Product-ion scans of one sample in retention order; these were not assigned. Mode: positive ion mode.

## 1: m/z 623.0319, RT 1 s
289.928 [47]
331.940 [80]
351.948 [76]
393.960 [178]
413.968 [119]
415.964 [107]
455.980 [154]
475.987 [178]
477.984 [334]
540.003 [844]
541.006 [110]
558.015 [299]
559.018 [44]
623.032 [999]

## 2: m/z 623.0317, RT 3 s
289.926 [49]
331.940 [79]
351.946 [72]
393.961 [198]
413.967 [134]
415.964 [133]
455.981 [176]
457.976 [51]
475.987 [198]
477.983 [344]
540.002 [849]
541.005 [108]
558.014 [327]
623.031 [999]

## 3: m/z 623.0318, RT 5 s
289.926 [53]
331.939 [86]
351.947 [65]
393.961 [164]
413.968 [120]
415.964 [115]
455.981 [177]
457.976 [57]
475.988 [184]
477.984 [342]
540.003 [878]
541.006 [114]
558.015 [318]
623.032 [999]

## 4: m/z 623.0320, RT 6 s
289.926 [66]
331.939 [94]
351.948 [79]
393.961 [206]
413.968 [125]
415.963 [116]
455.981 [176]
457.978 [58]
475.988 [218]
477.982 [329]
540.003 [852]
541.004 [105]
558.014 [325]
623.032 [999]

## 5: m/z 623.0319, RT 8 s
289.926 [59]
331.940 [91]
351.949 [65]
393.960 [183]
413.968 [125]
415.963 [111]
455.981 [148]
457.976 [46]
475.988 [174]
477.984 [312]
540.003 [867]
541.007 [107]
558.014 [291]
623.032 [999]

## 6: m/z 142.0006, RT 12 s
82.951 [66]
91.010 [39]
95.005 [42]
100.966 [307]
112.988 [58]
118.981 [517]
119.981 [170]
120.988 [60]
125.999 [46]
136.994 [999]
137.998 [71]
138.992 [93]

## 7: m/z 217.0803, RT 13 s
126.936 [149]
134.963 [126]
135.966 [67]
137.993 [72]
144.950 [211]
152.976 [228]
162.963 [999]
163.963 [119]
176.980 [202]
178.978 [78]
180.977 [144]
190.962 [541]
200.951 [70]
213.981 [83]

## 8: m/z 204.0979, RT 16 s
84.038 [59]
84.983 [999]
94.021 [56]
100.967 [67]
136.994 [108]
137.964 [68]
137.994 [85]
138.993 [113]
142.002 [48]
143.006 [77]
143.999 [69]
144.067 [112]
160.014 [91]
162.014 [53]

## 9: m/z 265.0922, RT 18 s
80.903 [335]
81.000 [206]
117.950 [61]
122.034 [999]
123.039 [75]
135.964 [164]
137.964 [90]
144.015 [386]
162.960 [132]
164.893 [80]
189.021 [74]
190.960 [140]
194.059 [79]
218.960 [90]

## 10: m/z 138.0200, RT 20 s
77.988 [389]
78.994 [55]
79.999 [56]
80.902 [36]
92.004 [44]
93.015 [152]
94.022 [650]
96.002 [979]
124.000 [40]
138.020 [999]

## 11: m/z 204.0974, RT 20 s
84.983 [999]
85.987 [101]
99.985 [88]
117.996 [48]
123.984 [41]
136.994 [123]
145.069 [65]
160.013 [66]
161.064 [42]

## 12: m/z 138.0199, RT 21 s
77.988 [320]
78.992 [137]
93.013 [56]
94.022 [537]
95.024 [58]
96.002 [577]
97.005 [111]
110.021 [40]
124.002 [99]
138.019 [999]

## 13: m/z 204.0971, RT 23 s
81.967 [191]
84.035 [52]
84.983 [999]
99.981 [137]
101.978 [58]
102.048 [56]
117.997 [170]
118.026 [78]
119.996 [103]
144.042 [51]
144.070 [142]
162.015 [53]
174.957 [82]
197.965 [86]

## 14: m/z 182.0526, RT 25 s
76.992 [117]
91.011 [999]
92.013 [150]
95.007 [525]
97.927 [89]
105.003 [104]
107.009 [178]
118.027 [100]
119.011 [836]
120.017 [60]
123.007 [441]
136.040 [901]
136.996 [133]
137.996 [79]

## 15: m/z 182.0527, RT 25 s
81.026 [39]
91.011 [999]
92.014 [90]
95.007 [512]
105.004 [117]
107.008 [265]
118.026 [87]
119.012 [720]
123.006 [681]
124.011 [42]
136.041 [756]
137.045 [100]
147.011 [112]
174.954 [45]

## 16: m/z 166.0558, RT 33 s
66.889 [52]
79.010 [126]
84.915 [73]
91.011 [129]
93.027 [148]
95.004 [72]
103.013 [873]
118.027 [65]
118.981 [143]
120.043 [999]
121.044 [89]
124.051 [73]
136.995 [293]
156.941 [52]

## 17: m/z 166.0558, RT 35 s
76.990 [61]
79.009 [116]
91.014 [89]
93.025 [77]
95.005 [128]
103.013 [974]
105.000 [117]
118.981 [70]
119.035 [103]
120.043 [999]
120.989 [60]
121.047 [77]
136.995 [212]
137.996 [55]

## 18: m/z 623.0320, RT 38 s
289.927 [44]
331.939 [98]
351.948 [70]
393.961 [190]
413.968 [137]
415.964 [114]
455.980 [189]
457.976 [60]
475.988 [207]
477.984 [345]
540.003 [866]
541.005 [109]
558.015 [315]
623.032 [999]

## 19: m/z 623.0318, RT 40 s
331.940 [92]
351.948 [75]
353.944 [45]
393.961 [169]
413.968 [131]
415.964 [111]
455.981 [163]
457.975 [53]
475.988 [193]
477.984 [320]
540.003 [857]
541.003 [96]
558.014 [277]
623.032 [999]

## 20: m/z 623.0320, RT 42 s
289.926 [48]
331.940 [93]
351.947 [69]
393.961 [184]
413.968 [118]
415.964 [118]
455.980 [162]
457.978 [49]
475.988 [186]
477.984 [320]
540.003 [812]
541.006 [93]
558.014 [303]
623.032 [999]

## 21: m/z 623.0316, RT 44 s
289.926 [59]
331.940 [88]
351.947 [71]
393.961 [165]
413.968 [112]
415.964 [120]
455.981 [164]
457.977 [57]
475.988 [197]
477.984 [323]
540.003 [840]
541.005 [94]
558.014 [295]
623.032 [999]

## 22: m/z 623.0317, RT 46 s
289.927 [51]
331.939 [109]
351.947 [68]
393.960 [188]
413.968 [124]
415.964 [125]
455.980 [167]
457.976 [58]
475.988 [197]
477.984 [343]
540.003 [898]
541.005 [112]
558.014 [314]
623.032 [999]

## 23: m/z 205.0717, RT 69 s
91.010 [103]
115.020 [92]
117.019 [213]
118.026 [999]
130.029 [83]
132.044 [187]
142.030 [155]
143.039 [394]
144.010 [64]
144.046 [214]
146.026 [669]
147.030 [130]
159.061 [210]
188.043 [135]

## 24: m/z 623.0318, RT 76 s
289.926 [51]
331.939 [113]
351.948 [69]
393.960 [198]
413.969 [128]
415.964 [126]
455.981 [171]
457.977 [50]
475.987 [200]
477.984 [329]
540.003 [890]
541.005 [107]
558.014 [306]
623.032 [999]

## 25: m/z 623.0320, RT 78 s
289.926 [61]
331.939 [97]
351.947 [77]
393.960 [181]
413.967 [133]
415.964 [115]
455.982 [175]
457.978 [50]
475.987 [200]
477.983 [352]
540.003 [859]
541.007 [111]
558.014 [292]
623.032 [999]

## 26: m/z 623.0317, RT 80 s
289.926 [49]
331.940 [91]
351.948 [72]
393.960 [174]
413.967 [111]
415.964 [108]
455.981 [162]
457.977 [49]
475.988 [181]
477.984 [306]
540.003 [862]
541.005 [103]
558.015 [285]
623.032 [999]

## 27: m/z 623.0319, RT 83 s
289.927 [52]
331.940 [96]
351.947 [73]
393.960 [187]
413.968 [128]
415.963 [120]
455.980 [174]
457.976 [58]
475.987 [172]
477.983 [325]
540.002 [866]
541.005 [107]
558.013 [275]
623.031 [999]

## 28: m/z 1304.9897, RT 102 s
148.029 [88]
683.964 [87]
685.959 [62]
701.965 [999]
702.962 [123]
703.960 [499]
711.951 [137]
713.965 [49]
724.972 [131]
1304.983 [79]

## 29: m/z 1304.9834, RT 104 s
683.963 [51]
701.963 [999]
702.953 [81]
703.967 [555]
704.959 [131]
705.958 [53]
711.971 [120]
724.970 [46]
1304.980 [132]

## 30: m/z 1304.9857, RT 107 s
683.953 [89]
701.962 [999]
702.978 [77]
703.956 [529]
711.958 [132]
713.953 [49]
724.986 [119]
726.982 [74]
1304.983 [94]

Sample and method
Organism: Pseudo-nitzschia multistriata
Instrument: impact HD
Material: cells (endometabolome)
Data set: Pseudo-nitzschia multistriata
Accession: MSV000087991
